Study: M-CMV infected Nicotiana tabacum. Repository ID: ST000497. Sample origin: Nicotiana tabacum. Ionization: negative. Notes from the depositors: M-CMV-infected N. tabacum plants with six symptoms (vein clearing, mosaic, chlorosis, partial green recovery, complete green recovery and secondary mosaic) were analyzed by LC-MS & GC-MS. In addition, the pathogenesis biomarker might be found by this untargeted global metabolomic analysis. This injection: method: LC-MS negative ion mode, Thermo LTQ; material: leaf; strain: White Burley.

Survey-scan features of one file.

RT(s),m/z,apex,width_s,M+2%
340,191.2,1.8e3,14,-
340,692.6,1.1e3,3,-
341,506.5,7.1e3,6,-
341,353.0,3.8e3,5,-
341,861.1,3.8e3,3,-
341,511.5,3.5e3,5,-
341,858.7,2.3e3,6,-
341,555.7,2.2e3,7,-
341,590.7,2.1e3,11,-
341,641.6,1.9e3,10,-
341,804.2,1.8e3,4,-
341,589.7,1.5e3,6,-
341,439.6,1.5e3,7,-
341,782.6,1.4e3,3,-
341,964.6,1.3e3,2,-
341,373.7,6.3e3,5,-
341,525.6,5.7e3,3,-
341,295.5,5.6e3,2,-
341,419.6,5.1e3,4,-
341,395.3,3.7e3,6,-
341,921.6,3.4e3,4,-
341,767.7,3.4e3,5,-
341,553.6,2.4e3,5,-
341,326.5,2.3e3,12,-
341,434.6,2.2e3,10,-
341,805.1,2.0e3,4,-
341,890.4,1.9e3,2,-
341,758.0,1.8e3,2,-
341,625.2,1.7e3,3,-
342,594.2,7.2e3,2,-
342,432.6,7.2e3,3,-
342,703.3,4.9e3,3,-
342,323.4,4.1e3,5,-
342,580.3,3.9e3,2,-
342,639.5,3.6e3,3,-
342,752.8,3.2e3,2,-
342,421.5,2.2e3,5,-
342,200.2,2.2e3,6,-
342,809.7,1.9e3,6,-
342,453.5,1.4e3,5,-
342,583.6,1.4e3,5,-
342,431.4,6.5e3,5,-
342,702.9,3.7e3,5,-
342,909.9,3.4e3,4,-
342,755.8,2.9e3,4,-
342,920.9,2.1e3,5,-
342,733.8,2.0e3,11,-
342,839.6,1.9e3,6,-
342,378.7,1.8e3,3,-
342,898.7,1.8e3,3,-
342,903.8,1.7e3,6,-
342,452.5,1.5e3,4,-
342,689.1,5.7e3,3,-
342,856.7,5.1e3,5,-
342,421.1,2.9e3,2,-
342,554.6,2.5e3,11,-
342,505.2,2.3e3,4,-
342,694.8,2.1e3,4,-
343,372.9,7.0e3,8,-
343,855.4,3.7e3,11,-
343,795.5,3.0e3,9,-
343,837.6,3.0e3,3,-
343,613.1,2.7e3,4,-
343,802.9,2.4e3,9,-
343,927.5,1.4e3,3,-
343,806.3,1.4e3,4,-
343,280.4,1.2e3,4,-
343,812.9,1.2e3,3,-
343,237.3,1.1e3,3,-
343,785.6,1.0e3,5,-
343,548.5,1.0e3,3,-
343,816.8,6.4e3,10,-
343,511.5,6.2e3,2,-
343,819.1,4.9e3,5,-
343,856.0,4.8e3,6,-
343,738.8,4.2e3,6,-
343,814.7,4.1e3,6,-
343,889.2,3.0e3,6,-
343,670.8,3.0e3,3,-
343,838.1,2.6e3,3,-
343,388.7,2.3e3,3,-
343,935.7,2.3e3,3,-
343,321.3,2.1e3,2,-
343,160.2,1.8e3,2,-
343,386.7,1.8e3,3,-
343,422.7,1.5e3,6,-
343,249.4,1.3e3,6,-
343,961.9,1.1e3,3,-
344,710.7,7.2e3,5,-
344,655.6,5.8e3,2,-
344,506.9,5.2e3,6,-
344,823.6,3.5e3,4,-
344,264.4,3.0e3,11,-
344,467.3,2.6e3,3,-
344,905.7,2.3e3,5,-
344,846.8,2.0e3,3,-
344,441.5,1.9e3,6,-
344,725.7,1.9e3,3,-
344,825.6,1.6e3,3,-
344,907.2,1.4e3,3,-
344,156.1,1.2e3,3,-
344,857.6,5.7e3,6,-
344,515.4,4.8e3,3,-
344,415.3,4.0e3,7,-
344,516.5,3.3e3,2,-
344,672.5,1.9e3,4,-
344,439.4,1.7e3,8,-
344,946.5,1.2e3,4,-
344,547.7,1.1e3,5,-
345,856.4,4.3e3,3,-
345,967.7,2.7e3,5,-
345,239.2,2.4e3,4,-
345,872.0,2.1e3,4,-
345,879.7,1.4e3,6,-
345,901.8,1.3e3,6,-
345,763.7,6.1e3,4,-
345,506.0,5.5e3,4,-
345,383.6,4.9e3,4,-
345,921.5,4.1e3,3,-
345,953.8,3.6e3,3,-
345,627.6,3.4e3,2,-
345,349.6,2.9e3,3,-
345,842.2,2.7e3,3,-
345,670.5,2.7e3,4,-
345,824.6,2.0e3,13,-
345,970.5,1.4e3,7,-
345,98.0,1.3e3,5,-
345,792.7,7.5e3,6,-
345,233.3,7.2e3,3,-
345,854.0,6.4e3,6,-
345,106.2,6.2e3,4,-
345,295.5,6.0e3,2,-
345,301.1,5.2e3,2,-
345,687.7,2.5e3,5,-
345,780.6,2.4e3,12,-
345,633.3,1.3e3,3,-
346,650.8,7.6e3,6,-
346,595.4,7.0e3,3,-
346,721.7,5.7e3,4,-
346,580.3,5.6e3,2,-
346,384.0,5.2e3,4,-
346,878.5,3.8e3,5,-
346,474.8,3.6e3,6,-
346,591.5,3.0e3,4,-
346,968.6,2.7e3,2,-
346,714.5,2.5e3,3,-
346,211.2,1.8e3,6,-
346,365.5,1.7e3,2,-
346,370.4,1.6e3,5,-
346,674.9,6.8e3,4,-
346,731.6,6.6e3,9,-
346,722.6,6.5e3,3,-
346,663.7,5.3e3,2,-
346,840.2,5.1e3,7,-
346,411.5,5.0e3,3,-
346,315.4,4.3e3,3,-
346,877.7,4.3e3,4,-
346,313.3,2.8e3,2,-
346,535.5,2.6e3,6,-
346,464.1,2.4e3,3,-
346,693.6,2.3e3,2,-
346,563.8,1.7e3,2,-
346,590.4,8.9e2,3,-
347,682.6,3.9e3,3,-
347,857.3,3.6e3,7,-
347,725.4,3.4e3,4,-
347,484.7,3.4e3,4,-
347,314.4,3.1e3,9,-
347,601.5,3.1e3,4,-
347,597.5,2.1e3,8,-
347,170.2,1.7e3,9,-
347,979.7,1.5e3,3,-
347,519.6,6.4e3,10,-
347,409.3,3.2e3,8,-
347,623.7,2.8e3,3,-
347,413.5,2.1e3,4,-
347,752.4,1.8e3,4,-
348,544.5,6.2e3,1,-
348,355.4,4.7e3,5,-
348,655.7,3.2e3,3,-
348,481.5,3.0e3,5,-
348,944.6,3.0e3,11,-
348,859.6,3.0e3,4,-
348,708.9,2.7e3,5,-
348,222.3,2.5e3,2,-
348,818.7,2.2e3,5,-
348,906.5,1.9e3,4,-
348,980.8,1.9e3,9,-
348,694.7,1.8e3,3,-
348,378.5,1.1e3,6,-
348,699.7,7.1e3,7,-
348,259.4,6.7e3,2,-
348,723.5,6.3e3,4,-
348,917.0,5.6e3,4,-
348,527.4,5.5e3,2,-
348,842.6,5.1e3,5,-
348,732.7,4.8e3,4,-
348,615.2,4.6e3,3,-
348,755.4,4.3e3,6,-
348,408.3,4.0e3,3,-
348,278.6,3.7e3,2,-
348,420.6,3.7e3,11,-
348,424.5,2.8e3,6,-
348,587.8,2.3e3,7,-
348,797.6,1.8e3,5,-
348,933.4,1.7e3,3,-
348,197.2,1.7e3,3,-
348,162.2,1.3e3,3,-
348,730.3,6.2e3,3,-
348,585.2,5.8e3,1,-
348,374.3,4.8e3,4,-
348,367.4,4.4e3,6,-
348,750.9,3.4e3,4,-
348,965.4,2.4e3,4,-
348,695.5,2.2e3,4,-
348,381.1,1.7e3,3,-
348,200.3,1.2e3,3,-
348,727.6,9.9e2,4,-
349,847.7,4.8e3,4,-
349,122.1,4.8e3,2,-
349,701.7,3.7e3,5,-
349,160.3,3.2e3,3,-
349,800.9,2.8e3,2,-
349,479.5,2.8e3,4,-
349,193.1,2.7e3,4,-
349,684.7,2.4e3,6,-
349,335.4,1.9e3,5,-
349,201.3,1.8e3,10,-
349,483.3,1.7e3,2,-
349,435.6,1.5e3,6,-
349,697.6,5.6e3,5,-
349,299.5,5.3e3,3,-
349,926.7,3.3e3,5,-
349,959.5,3.1e3,4,-
349,949.2,2.9e3,3,-
349,265.3,2.8e3,6,-
349,737.6,2.6e3,3,-
349,666.0,2.1e3,4,-
349,825.7,1.7e3,4,-
349,983.5,1.7e3,3,-
349,978.5,1.2e3,3,-
350,933.9,3.3e3,6,-
350,782.5,3.1e3,4,-
350,969.3,2.6e3,5,-
350,232.2,2.5e3,3,-
350,845.7,2.3e3,3,-
350,463.0,1.8e3,4,-
350,851.5,1.7e3,4,-
350,220.3,1.6e3,3,-
350,415.2,7.1e3,4,-
350,877.3,6.0e3,2,-
350,806.1,5.9e3,4,-
350,622.5,5.4e3,3,-
350,638.7,4.9e3,4,-
350,577.9,3.3e3,3,-
350,411.1,2.9e3,4,-
350,794.8,2.4e3,6,-
350,491.6,2.1e3,3,-
351,430.3,7.5e3,4,-
351,449.4,6.0e3,3,-
351,392.5,5.2e3,4,-
351,109.0,5.0e3,4,-
351,153.1,4.3e3,4,-
351,168.2,4.3e3,2,-
351,827.5,4.0e3,3,-
351,915.3,3.9e3,2,-
351,783.4,3.5e3,3,-
351,337.6,3.3e3,4,-
351,441.2,3.2e3,3,-
351,349.5,2.5e3,6,-
351,928.6,2.3e3,3,-
351,301.4,1.8e3,5,-
351,249.4,1.7e3,3,-
351,80.9,1.2e3,7,-
351,819.4,7.5e3,2,-
351,811.6,5.8e3,4,-
351,416.3,5.4e3,4,-
351,422.7,4.5e3,3,-
351,427.7,3.6e3,3,-
351,921.7,3.2e3,4,-
351,521.6,3.2e3,3,-
351,214.3,3.2e3,14,-
351,700.7,3.0e3,2,-
351,735.6,3.0e3,3,-
351,931.9,2.5e3,7,-
351,740.7,2.5e3,4,-
351,235.3,2.1e3,9,-
351,974.3,2.1e3,3,-
351,859.2,1.7e3,5,-
352,429.4,5.9e3,4,-
352,801.7,4.8e3,6,-
352,389.2,4.8e3,3,-
352,698.6,4.5e3,3,-
352,371.3,4.3e3,4,-
352,613.2,3.8e3,5,-
352,785.7,3.5e3,3,-
352,889.2,3.4e3,5,-
352,189.2,3.0e3,4,-
352,454.5,3.0e3,3,-
352,734.7,1.9e3,5,-
352,971.6,1.8e3,9,-
352,767.3,7.3e3,4,-
352,688.3,6.9e3,6,-
352,943.5,6.2e3,13,-
352,553.2,3.9e3,3,-
352,428.8,3.8e3,5,-
352,686.7,2.4e3,6,-
352,920.6,2.3e3,3,-
352,828.8,6.0e3,4,-
352,683.1,4.0e3,4,-
352,243.2,3.9e3,3,-
352,687.6,3.5e3,5,-
352,425.5,3.1e3,5,-
352,863.4,2.8e3,7,-
352,812.6,2.1e3,5,-
352,858.4,1.7e3,6,-
352,869.9,1.2e3,3,-
353,679.5,4.0e3,2,-
353,705.5,3.5e3,2,-
353,808.3,3.4e3,5,-
353,945.7,2.4e3,2,-
353,597.6,2.1e3,5,-
353,182.2,1.9e3,7,-
353,368.7,1.7e3,3,-
353,548.6,1.4e3,4,-
353,132.1,1.2e3,7,-
353,303.4,1.2e3,8,-
353,212.3,1.1e3,8,-
353,203.2,1.1e3,3,-
353,372.5,5.0e3,3,-
353,667.7,4.9e3,6,-
353,205.2,4.6e3,3,-
353,922.5,4.4e3,1,-
353,374.5,3.8e3,4,-
353,921.2,3.8e3,9,-
353,844.3,3.7e3,7,-
353,765.5,3.7e3,1,-
353,174.0,2.1e3,6,-
353,538.5,2.1e3,4,-
353,675.6,1.9e3,2,-
353,384.4,1.6e3,3,-
353,385.6,1.5e3,6,-
353,211.1,1.2e3,6,-
354,635.8,7.4e3,6,-
354,925.5,5.8e3,5,-
354,666.5,5.3e3,2,-
354,685.5,3.9e3,2,-
354,829.6,3.7e3,3,-
354,697.8,3.3e3,3,-
354,383.5,3.3e3,3,-
354,810.6,3.2e3,3,-
354,175.1,2.6e3,7,-
354,655.8,2.3e3,3,-
354,85.0,2.0e3,7,-
354,688.9,1.9e3,5,-
354,755.7,1.9e3,6,-
354,676.1,1.9e3,3,-
354,951.4,1.1e3,3,-
354,106.1,5.1e3,2,-
354,369.5,4.4e3,3,-
354,219.3,3.7e3,17,-
354,652.8,3.6e3,5,-
354,969.7,3.4e3,5,-
354,809.2,2.7e3,6,-
354,90.1,2.6e3,10,-
354,319.7,2.3e3,12,-
354,768.4,2.0e3,5,-
354,169.1,1.8e3,51,-
354,350.8,1.7e3,3,-
354,663.8,1.5e3,7,-
354,327.5,4.7e3,3,-
354,937.0,4.6e3,4,-
354,709.5,4.3e3,6,-
354,775.7,4.0e3,6,-
354,781.5,3.9e3,4,-
354,695.1,2.4e3,4,-
354,890.4,2.3e3,2,-
354,877.7,2.2e3,6,-
354,656.6,2.1e3,6,-
354,794.6,2.0e3,4,-
354,170.1,2.0e3,5,-
354,651.7,1.9e3,3,-
354,849.8,1.5e3,4,-
354,955.2,1.4e3,5,-
354,583.7,1.4e3,4,-
355,909.4,5.5e3,7,-
355,172.4,4.6e3,4,-
355,507.8,3.7e3,9,-
355,407.6,3.6e3,8,-
355,537.6,3.5e3,5,-
355,683.6,3.0e3,3,-
355,534.9,2.7e3,5,-
355,278.4,2.5e3,2,-
355,463.7,2.4e3,6,-
355,111.1,2.2e3,7,-
355,340.5,2.1e3,3,-
355,94.1,2.0e3,3,-
355,845.9,1.9e3,3,-
355,657.5,1.5e3,4,-
355,307.3,1.4e3,13,-
